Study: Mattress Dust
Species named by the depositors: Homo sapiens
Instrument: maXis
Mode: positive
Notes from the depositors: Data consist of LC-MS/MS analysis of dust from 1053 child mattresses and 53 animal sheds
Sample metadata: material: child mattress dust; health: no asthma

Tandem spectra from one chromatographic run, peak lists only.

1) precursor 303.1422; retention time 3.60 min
303.1416 100
245.1359 16

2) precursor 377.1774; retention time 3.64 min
377.1777 100
319.1741 31
306.1646 6
305.1560 14

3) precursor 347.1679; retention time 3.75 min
347.1688 100
345.1515 6
290.1682 4
289.1616 24
275.1481 6

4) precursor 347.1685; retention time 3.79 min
347.1683 100
345.1834 4
345.1492 5
331.1757 4
290.1650 4
289.1634 28
289.1235 3
275.1560 4

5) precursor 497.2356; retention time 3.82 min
495.2419 100
438.2392 4
437.2367 24

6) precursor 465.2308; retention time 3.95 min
465.2295 100
408.2258 6
407.2248 25
393.2123 6

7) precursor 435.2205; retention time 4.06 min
435.2193 100
433.1965 3
378.2202 8
377.2150 28
373.1828 3
363.2053 4

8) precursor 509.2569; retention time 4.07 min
509.2570 100
453.2549 5
452.2502 5
451.2514 17

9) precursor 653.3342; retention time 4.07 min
653.3356 100

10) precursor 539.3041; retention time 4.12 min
539.3035 100
537.2872 3
348.4803 2

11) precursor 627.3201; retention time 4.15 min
627.3191 100
625.2679 5
569.3133 18

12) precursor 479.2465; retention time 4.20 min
479.2473 100
477.2422 8
422.2451 12
421.2418 23
363.7144 4
200.1607 8

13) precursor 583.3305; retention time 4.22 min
583.3281 100
521.2946 4

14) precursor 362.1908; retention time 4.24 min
362.1935 100
359.6776 14
315.1784 8
189.0454 11
145.0142 9
133.0869 9

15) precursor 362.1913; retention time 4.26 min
360.2079 72
359.6820 92
303.1739 64
161.0664 100

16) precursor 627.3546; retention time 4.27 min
627.3552 100
625.3364 3

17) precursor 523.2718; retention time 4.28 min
523.2728 100
521.2642 4
484.3047 2
466.2690 3
465.2650 16
451.2445 2
363.7124 2
349.1830 2
200.1631 2

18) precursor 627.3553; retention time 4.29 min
627.3557 100
625.3489 4

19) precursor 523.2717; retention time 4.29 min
523.2723 100
466.2717 5
465.2661 22
452.2617 4
200.1615 4

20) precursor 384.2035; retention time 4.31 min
384.2041 100
382.6947 4
382.1925 8
381.6952 7
381.1954 5
233.0742 4
218.0983 6
139.0510 4
133.0878 5

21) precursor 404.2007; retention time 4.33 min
404.1991 100
403.2278 59
403.1895 32

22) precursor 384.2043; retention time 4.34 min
384.2032 100
196.0807 12

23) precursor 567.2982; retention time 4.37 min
567.2989 100
565.2705 4
510.2932 4
509.2944 17
476.2496 3
473.7849 4
451.7634 4
373.2158 4
272.0612 8
271.0591 9

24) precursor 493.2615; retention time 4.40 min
493.2619 100
491.2482 9
437.2550 3
436.2593 5
435.2570 23
433.2349 2
421.2427 6

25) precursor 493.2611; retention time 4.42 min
493.2614 100
491.2433 5
436.2623 4
435.2576 22
421.2397 3

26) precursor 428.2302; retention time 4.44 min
428.2294 100
426.2186 5
425.7222 4
425.2260 5
233.0679 3
196.0895 3
177.1136 3
133.0912 3

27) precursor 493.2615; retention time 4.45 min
493.2618 100
491.2497 4
436.2567 6
435.2582 22
421.2381 4

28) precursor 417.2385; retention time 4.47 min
361.2181 90
348.2035 20
347.2010 100
345.1898 17
245.0725 40
227.0578 31
177.1129 17

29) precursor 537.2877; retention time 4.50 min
537.2878 100
535.2618 6
480.2858 3
479.2821 14
465.2668 4
277.0989 3

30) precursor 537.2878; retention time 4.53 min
537.2870 100
535.2675 7
480.2869 5
479.2827 12
465.2554 2

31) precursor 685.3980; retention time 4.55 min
685.3968 100
683.3850 3

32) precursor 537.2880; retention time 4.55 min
537.2853 100
535.2783 8
480.2901 4
479.2787 13
450.7429 4
422.1885 4
214.1446 6

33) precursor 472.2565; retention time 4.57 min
472.2556 100
470.2486 5
469.7494 6
469.2464 7
233.0746 3
177.1170 5
144.0779 7
133.0874 8

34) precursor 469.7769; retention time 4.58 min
468.2231 69
240.1172 78
233.0752 73
177.1120 59
144.0789 74
133.0855 100

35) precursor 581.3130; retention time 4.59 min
581.3141 100
579.2742 5
523.3065 10

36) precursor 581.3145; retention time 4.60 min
581.3140 100
579.2972 11
524.3077 4
523.3071 13
521.2856 4
509.2905 6
489.2703 4

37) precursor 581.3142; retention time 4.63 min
581.3120 100
579.3350 5
579.2968 5
524.3159 6
523.3098 15
214.1386 5
196.1331 5

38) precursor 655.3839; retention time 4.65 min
655.3846 100
653.8319 2
653.3605 3
652.8384 2
652.3415 2
481.2582 2
437.2288 2

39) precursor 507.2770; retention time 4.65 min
507.2774 100
505.2616 6
450.2705 4
449.2766 17
436.2603 4
435.2547 14
177.1121 5

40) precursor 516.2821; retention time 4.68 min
516.2811 100
513.7659 7
513.2729 6
144.0742 6
133.0858 4
